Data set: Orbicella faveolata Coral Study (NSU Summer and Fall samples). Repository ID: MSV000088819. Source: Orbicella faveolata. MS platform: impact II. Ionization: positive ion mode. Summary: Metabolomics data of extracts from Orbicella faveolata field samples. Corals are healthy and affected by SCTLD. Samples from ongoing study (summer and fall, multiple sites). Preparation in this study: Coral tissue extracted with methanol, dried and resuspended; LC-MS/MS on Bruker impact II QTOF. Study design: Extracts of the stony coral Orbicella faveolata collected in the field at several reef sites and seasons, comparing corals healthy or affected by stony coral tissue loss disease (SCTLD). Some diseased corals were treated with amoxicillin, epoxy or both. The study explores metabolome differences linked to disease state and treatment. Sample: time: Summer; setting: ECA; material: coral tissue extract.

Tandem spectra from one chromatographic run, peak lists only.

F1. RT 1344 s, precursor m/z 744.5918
strong (>30%): 184.0731
medium (5-30%): 744.5895
weak (<5%): 86.0962

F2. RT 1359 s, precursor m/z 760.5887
strong (>30%): 101.0705 184.0729
medium (5-30%): 498.3789 760.5975
weak (<5%): 124.9990

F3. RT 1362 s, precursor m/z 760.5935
strong (>30%): 101.0704 184.0728
medium (5-30%): 498.3804 760.5969
weak (<5%): 236.1490

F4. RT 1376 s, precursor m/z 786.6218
strong (>30%): 184.0727 786.6206
medium (5-30%): 498.3786 524.3947
weak (<5%): 86.0959

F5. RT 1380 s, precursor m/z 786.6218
strong (>30%): 184.0728 786.6224
medium (5-30%): 236.1491
weak (<5%): 86.0962

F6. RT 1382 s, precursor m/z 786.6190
strong (>30%): 184.0728 786.6230
medium (5-30%): 236.1487 498.3789
weak (<5%): 86.0961

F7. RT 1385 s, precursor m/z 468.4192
strong (>30%): 468.4188
medium (5-30%): 83.0848 97.1005
weak (<5%): 107.0847 123.1164

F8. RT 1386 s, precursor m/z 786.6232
strong (>30%): 184.0729 786.6215
medium (5-30%): 498.3780
weak (<5%): 86.0962

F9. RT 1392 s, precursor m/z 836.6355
strong (>30%): 184.0728 836.6359
medium (5-30%): 522.3790
weak (<5%): 86.0961

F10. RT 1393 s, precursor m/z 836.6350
strong (>30%): 184.0728 836.6360
medium (5-30%): 522.3793
weak (<5%): 86.0959

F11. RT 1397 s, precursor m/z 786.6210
strong (>30%): 184.0727 786.6199
medium (5-30%): 236.1482 522.3776
weak (<5%): 86.0956

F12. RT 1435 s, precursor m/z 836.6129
strong (>30%): 184.0728
medium (5-30%): 836.6153
weak (<5%): 86.0962

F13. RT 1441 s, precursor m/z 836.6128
strong (>30%): 184.0730
medium (5-30%): 836.6147
weak (<5%): 86.0963

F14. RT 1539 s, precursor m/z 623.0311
strong (>30%): 331.9539 393.9718 413.9762 455.9874 540.0078
medium (5-30%): 125.9911 229.9223 267.9424 269.9369 289.9440 351.9603 353.9547 373.9633

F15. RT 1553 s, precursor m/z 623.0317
strong (>30%): 331.9544 393.9717 413.9770 455.9874 477.9895 540.0067
medium (5-30%): 125.9914 267.9417 269.9373 289.9440 311.9480 351.9601 353.9548 395.9664

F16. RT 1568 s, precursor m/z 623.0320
strong (>30%): 289.9435 331.9538 393.9709 413.9766 455.9879 540.0076
medium (5-30%): 125.9918 186.9625 269.9377 309.9527 351.9605 353.9547
